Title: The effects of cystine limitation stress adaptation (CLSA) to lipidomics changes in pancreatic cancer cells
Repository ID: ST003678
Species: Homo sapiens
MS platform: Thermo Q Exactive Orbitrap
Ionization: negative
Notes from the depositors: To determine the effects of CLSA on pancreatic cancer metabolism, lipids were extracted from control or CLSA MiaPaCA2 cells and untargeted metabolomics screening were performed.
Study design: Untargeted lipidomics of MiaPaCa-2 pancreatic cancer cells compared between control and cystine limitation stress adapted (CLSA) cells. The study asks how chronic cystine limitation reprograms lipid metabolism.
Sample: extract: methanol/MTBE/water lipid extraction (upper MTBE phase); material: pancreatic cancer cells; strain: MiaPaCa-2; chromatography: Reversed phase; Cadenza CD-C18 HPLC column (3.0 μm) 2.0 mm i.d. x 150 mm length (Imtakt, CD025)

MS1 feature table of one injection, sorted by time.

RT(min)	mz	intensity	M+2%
5.63	454.1936	7.3e4	-
5.63	299.2594	6.5e4	-
5.63	297.9593	5.2e4	-
5.63	341.1243	5.0e4	-
5.68	192.9293	5.5e5	-
5.68	233.9308	5.2e5	-
5.68	209.9274	4.6e5	-
5.68	146.9395	3.6e5	-
5.68	189.9322	3.5e5	-
5.68	187.9425	3.0e5	-
5.68	299.9193	2.4e5	-
5.68	194.9248	2.3e5	-
5.68	152.9794	1.9e5	-
5.68	178.9785	1.9e5	-
5.68	681.3007	1.2e5	-
5.68	362.8757	1.2e5	-
5.68	437.0236	8.0e4	-
5.68	352.1253	7.2e4	-
5.68	333.2074	7.1e4	-
5.68	322.1146	5.7e4	-
5.68	391.0017	5.4e4	-
5.68	313.1659	5.1e4	-
5.68	319.0026	5.0e4	-
5.68	336.1300	4.8e4	-
5.68	455.0140	4.8e4	-
5.71	323.1555	2.2e5	62
5.75	608.3580	7.9e4	-
5.75	241.2176	6.1e4	-
5.75	401.1451	5.8e4	-
5.75	168.9901	5.3e4	-
5.79	594.3403	8.6e4	-
5.79	215.1657	6.1e4	-
5.79	256.9553	5.3e4	-
5.83	178.8437	5.1e4	-
5.88	219.1031	6.0e4	-
5.88	242.1765	5.2e4	-
5.88	371.2916	5.0e4	-
5.88	212.9798	4.7e4	-
5.92	552.3670	2.7e5	-
5.92	195.0669	4.9e4	-
5.92	727.3426	4.9e4	-
5.92	216.0134	4.8e4	-
5.95	504.2711	6.8e4	-
5.95	335.2266	5.8e4	-
5.95	395.1929	5.2e4	-
5.95	473.1650	5.1e4	-
5.95	480.2088	4.9e4	-
5.97	523.3042	2.4e5	-
5.97	520.3040	9.5e4	-
5.97	489.1974	7.8e4	-
5.97	461.1666	5.5e4	-
6.02	523.1359	1.4e5	-
6.02	525.1329	1.0e5	-
6.02	443.1547	7.3e4	-
6.02	424.1466	5.6e4	-
6.02	269.1758	5.4e4	-
6.02	438.1622	4.8e4	-
6.05	462.2995	2.0e5	-
6.05	301.1943	7.9e4	-
6.05	442.2815	5.7e4	-
6.05	306.1277	4.9e4	-
6.09	327.2333	5.2e5	-
6.09	425.2914	4.0e5	-
6.09	387.2757	1.5e5	-
6.09	373.2393	5.3e4	-
6.09	221.0672	5.1e4	-
6.12	257.0057	4.9e4	-
6.17	506.2862	1.1e5	-
6.17	228.0284	7.3e4	-
6.17	449.1668	6.7e4	-
6.22	488.2786	5.5e4	-
6.25	622.3753	2.2e5	-
6.25	299.2594	1.1e5	-
6.25	501.1968	6.1e4	-
6.25	549.1637	6.1e4	-
6.25	493.2939	5.4e4	-
6.25	248.0859	5.0e4	-
6.28	464.3151	3.2e5	-
6.28	445.1335	5.8e4	-
6.28	555.2674	5.5e4	-
6.28	215.1656	5.3e4	-
6.32	343.2493	4.1e5	-
6.32	344.2811	2.2e5	-
6.32	537.3673	2.0e5	-
6.32	299.2229	1.4e5	-
6.32	160.9363	6.4e4	-
6.32	361.2710	5.3e4	-
6.32	497.2237	4.8e4	-
6.36	212.9797	4.8e4	-
6.41	154.9751	4.9e5	-
6.41	492.3099	1.9e5	-
6.41	390.2688	9.3e4	-
6.41	277.0929	8.5e4	-
6.41	468.1725	6.2e4	-
6.41	150.0569	5.9e4	-
6.41	443.1927	5.7e4	-
6.41	293.1242	5.7e4	-
6.41	246.1065	5.0e4	-
6.41	385.1871	4.8e4	-
6.46	466.2944	8.6e4	-
6.46	290.1327	8.0e4	-
6.46	577.2877	7.7e4	-
6.46	328.9041	7.5e4	-
6.46	507.2446	7.3e4	-
6.46	346.1254	7.2e4	-
6.46	535.2754	6.4e4	-
6.46	191.9470	6.2e4	-
6.46	533.1689	5.6e4	-
6.46	621.3373	5.4e4	-
6.51	327.1272	4.4e5	-
6.51	159.9764	2.7e5	-
6.51	301.0931	1.2e5	-
6.51	225.0774	1.2e5	-
6.51	553.2499	1.0e5	-
6.51	939.1343	9.9e4	-
6.51	472.8826	9.4e4	-
6.51	319.1037	9.1e4	-
6.51	269.1395	8.5e4	-
6.51	150.0027	8.4e4	-
6.51	507.2084	7.7e4	-
6.51	249.0982	7.3e4	-
6.51	470.1884	7.1e4	-
6.51	384.9358	7.1e4	-
6.51	591.2668	6.8e4	-
6.51	575.2721	6.2e4	-
6.51	315.1815	6.1e4	-
6.51	351.0088	5.7e4	-
6.54	257.1396	1.4e5	-
6.54	423.1879	1.3e5	-
6.54	274.1014	1.2e5	-
6.54	477.1979	1.2e5	-
6.54	445.2083	1.1e5	-
6.54	437.2033	1.1e5	-
6.54	299.1502	1.1e5	-
6.54	377.1821	1.0e5	-
6.54	599.3210	1.0e5	-
6.54	260.1220	8.9e4	-
6.54	331.1766	8.8e4	-
6.54	461.2395	8.7e4	-
6.54	554.3298	8.4e4	-
6.54	275.1500	7.8e4	-
6.54	297.1345	7.7e4	-
6.54	533.2600	7.7e4	-
6.54	371.1348	7.6e4	-
6.54	328.1354	7.4e4	-
6.54	254.9392	7.0e4	-
6.54	455.0141	6.7e4	-
6.54	393.1406	6.2e4	-
6.54	581.1414	5.6e4	-
6.58	370.2967	5.9e5	-
6.58	227.2021	4.2e5	-
6.58	289.1941	3.4e5	-
6.58	273.2071	2.2e5	-
6.58	387.2869	1.7e5	-
6.58	375.1299	1.2e5	-
6.58	345.1194	1.1e5	-
6.58	510.2195	1.1e5	-
6.58	213.0387	1.1e5	-
6.58	482.1881	1.1e5	-
6.58	389.1454	1.1e5	-
6.58	420.1513	1.1e5	-
6.58	421.2084	1.0e5	-
6.58	307.1400	1.0e5	-
6.58	524.2992	1.0e5	-
6.58	535.2393	9.9e4	-
6.58	419.1558	9.9e4	-
6.58	454.1936	9.6e4	-
6.58	287.1501	9.4e4	-
6.58	385.1499	9.3e4	-
6.58	247.1188	9.2e4	-
6.58	289.1658	8.5e4	-
6.58	533.2235	8.4e4	-
6.58	434.1674	8.4e4	-
6.58	521.2236	7.7e4	-
6.58	255.0263	7.3e4	-
6.58	153.0930	7.2e4	-
6.58	357.1184	6.9e4	-
6.58	263.0772	6.7e4	-
6.58	322.1146	6.6e4	-
6.58	376.1700	6.5e4	-
6.58	451.2189	6.5e4	-
6.58	178.8439	6.4e4	-
6.58	159.0307	6.3e4	-
6.58	603.2661	6.0e4	-
6.58	351.1662	6.0e4	-
6.58	570.2416	5.8e4	-
6.58	381.1771	5.7e4	-
6.58	395.1929	5.7e4	-
6.58	404.2014	5.5e4	-
6.58	579.3032	5.4e4	-
6.61	291.1912	1.1e5	-
6.61	285.1344	1.1e5	-
6.61	337.0297	8.3e4	-
6.61	146.9395	7.4e4	-
6.61	450.1983	6.6e4	-
6.61	561.2562	6.6e4	-
6.61	449.2396	5.9e4	-
6.61	299.9192	5.8e4	-
6.61	242.1765	5.6e4	-
6.66	556.3421	1.5e5	-
6.66	465.1980	1.1e5	-
6.66	365.1823	9.4e4	-
6.66	260.9162	8.8e4	-
6.66	508.2040	7.9e4	-
6.66	402.0069	7.1e4	-
6.66	417.1398	6.6e4	-
6.66	444.9730	6.5e4	-
6.66	563.2357	6.1e4	-
6.66	201.0411	5.4e4	-
6.66	457.2080	5.0e4	-
6.69	489.1976	9.9e4	-
6.69	593.2825	7.5e4	-
6.69	406.1358	5.2e4	-
6.69	554.2476	5.0e4	-
6.69	153.0202	5.0e4	-
6.72	488.2785	2.2e5	-
6.72	450.1619	7.3e4	-
6.72	197.9639	6.9e4	-
6.76	154.9751	4.8e5	-
6.76	353.2813	8.1e4	-
6.76	385.1121	7.4e4	-
6.76	453.1981	5.5e4	-
6.76	609.2791	5.1e4	-
6.76	301.1942	4.9e4	-
6.76	257.0057	4.8e4	-
6.80	159.0083	5.3e4	-
6.80	403.1234	5.1e4	-
6.82	226.9665	7.2e4	-
6.82	277.1446	5.4e4	-
6.82	255.2330	5.0e4	-
6.89	346.1591	5.4e4	-
6.89	299.2230	5.3e4	-
6.89	561.2191	4.8e4	-
6.92	303.2332	2.1e5	-
6.92	425.2913	1.1e5	-
6.92	538.3514	6.6e4	-
6.92	371.0964	6.5e4	-
6.96	160.9363	7.5e4	-
6.96	636.3913	6.5e4	-
6.96	519.2083	6.4e4	-
6.96	628.2870	5.0e4	-
7.00	468.2972	8.7e4	-
7.00	560.2987	7.6e4	-
7.00	568.3638	6.5e4	-
7.00	297.9592	6.1e4	-
7.00	469.0295	5.9e4	-
7.00	281.0256	5.2e4	-
7.04	506.3252	8.1e4	-
7.08	451.3070	3.8e5	-
7.08	326.9041	4.8e4	-
7.08	445.1336	4.7e4	-
7.10	325.2388	9.9e4	-
7.10	219.1031	5.5e4	-
7.10	249.0982	5.0e4	-
7.10	487.2186	4.9e4	-
7.14	373.1128	7.1e4	-
7.14	264.9344	6.6e4	-
7.14	556.3423	6.6e4	-
7.18	440.1779	6.4e4	-
7.18	521.1863	6.0e4	-
7.18	242.1765	5.0e4	-
7.18	471.3807	4.9e4	-
7.21	433.2600	6.6e4	-
7.21	257.0668	4.7e4	-
7.23	506.1919	7.4e4	-
7.23	346.1595	6.8e4	-
7.23	472.8827	6.5e4	-
7.23	257.1760	5.4e4	-
7.27	207.9317	3.4e5	-
7.27	299.9192	1.5e5	-
7.27	422.1671	8.5e4	-
7.27	159.0307	5.9e4	-
7.27	264.9916	5.0e4	-
7.31	437.0235	7.0e4	-
7.31	387.1288	6.7e4	-
7.31	339.0089	5.5e4	-
7.31	191.0144	5.4e4	-
7.31	485.0012	5.0e4	-
7.31	212.9798	4.9e4	-
7.31	355.1402	4.8e4	-
7.31	288.1171	4.8e4	-
7.36	329.2488	1.5e5	-
7.36	344.2446	9.8e4	-
7.36	258.9161	7.2e4	-
7.36	241.9966	6.5e4	-
7.36	323.0906	6.4e4	-
7.36	385.1871	6.2e4	-
7.36	415.1979	5.9e4	-
7.36	274.9961	5.6e4	-
7.36	577.2513	5.6e4	-
7.36	379.1980	5.2e4	-
7.36	313.1658	4.9e4	-
7.38	403.2677	2.1e5	-
7.38	465.2346	1.3e5	-
7.38	473.2031	9.6e4	-
7.38	419.3019	9.3e4	-
7.38	387.2028	9.2e4	-
7.38	435.2242	8.6e4	-
7.38	174.0496	8.6e4	-
7.38	401.1453	7.3e4	-
7.38	470.1882	6.9e4	-
7.38	563.2359	6.4e4	-
7.38	293.1763	5.7e4	-
7.43	443.2633	1.7e5	-
7.43	211.0618	6.8e4	-
7.43	146.9395	6.5e4	-
7.43	531.2444	6.5e4	-
7.43	438.1622	6.3e4	-
7.43	333.0184	6.2e4	-
7.43	491.2502	6.0e4	-
7.43	554.2482	5.9e4	-
7.45	373.0110	1.0e5	-
7.45	480.2093	8.2e4	-
7.45	517.2292	7.5e4	-
7.45	622.3179	7.3e4	-
7.45	475.3282	5.8e4	-
7.45	168.9901	5.5e4	-
7.45	523.2397	5.2e4	-
7.50	392.2658	3.0e5	-
7.50	248.0858	6.6e4	-
7.50	404.2014	6.3e4	-
7.50	468.2972	5.9e4	-
7.50	140.9815	5.6e4	-
7.53	165.0565	6.3e4	-
7.53	389.1071	6.0e4	-
7.53	450.1623	5.7e4	-
7.58	480.3099	7.6e4	-
7.58	287.0773	6.8e4	-
7.58	505.1381	6.7e4	-
7.58	450.2994	6.4e4	-
7.58	505.1918	5.8e4	-
7.62	480.3462	3.1e5	-
7.62	269.1030	1.1e5	-
7.62	425.1588	8.6e4	-
7.62	279.2329	7.8e4	-
7.66	232.9448	1.1e5	-
7.66	377.1821	1.0e5	-
7.66	371.1716	9.8e4	-
7.66	253.1083	9.7e4	-
7.66	454.1936	8.7e4	-
7.66	487.0204	7.9e4	-
7.66	331.1035	7.7e4	-
7.66	511.2400	7.3e4	-
7.66	443.1925	6.2e4	-
7.68	476.8767	9.9e4	-
7.68	394.2630	8.2e4	-
7.68	166.0517	6.3e4	-
7.72	469.2788	3.7e5	-
7.72	429.2835	2.0e5	-
7.72	594.3785	1.7e5	-
7.72	501.3435	1.1e5	-
7.72	365.1821	8.5e4	-
7.72	301.1659	8.4e4	-
7.72	260.1220	8.2e4	-
7.72	271.1551	7.5e4	-
7.72	451.2190	7.4e4	-
7.72	444.9732	7.1e4	-
7.72	315.1816	6.6e4	-
7.77	500.2085	1.9e5	-
7.77	431.2290	9.2e4	-
7.77	567.2674	7.7e4	-
7.77	151.0409	7.7e4	-
7.77	387.0264	7.3e4	-
7.77	289.1658	6.7e4	-
7.80	393.2593	2.6e5	-
7.80	489.2344	1.1e5	-
7.80	515.3589	8.0e4	-
7.80	497.2243	6.9e4	-
7.80	233.0670	6.4e4	-
7.83	176.8441	1.1e5	-
7.83	443.3021	1.0e5	-
7.83	311.2595	7.3e4	-
7.83	259.1551	7.1e4	-
7.83	172.0987	7.1e4	-
7.83	453.1979	6.7e4	-
7.83	579.2672	6.0e4	-
7.83	531.2071	5.9e4	-
7.87	241.0721	1.3e5	-
7.87	144.0675	8.8e4	-
7.87	394.9765	8.6e4	-
7.87	351.0087	7.3e4	-
7.87	232.0910	6.7e4	-
7.87	495.2450	6.3e4	-
7.90	378.9186	1.0e5	-
7.90	287.1501	9.1e4	-
7.90	445.1715	8.6e4	-
7.90	189.0412	8.5e4	-
7.90	611.2950	7.5e4	-
7.90	450.1983	7.2e4	-
7.90	269.1758	7.2e4	-
7.90	577.2518	6.2e4	-
7.90	515.2129	5.5e4	-
7.93	650.4063	1.7e5	-
7.93	496.2038	1.1e5	-
7.93	407.1563	1.0e5	-
7.93	306.1279	9.1e4	-
7.93	415.1612	9.1e4	-
7.93	420.1968	8.5e4	-
7.93	323.1351	7.3e4	-
7.93	258.1063	7.2e4	-
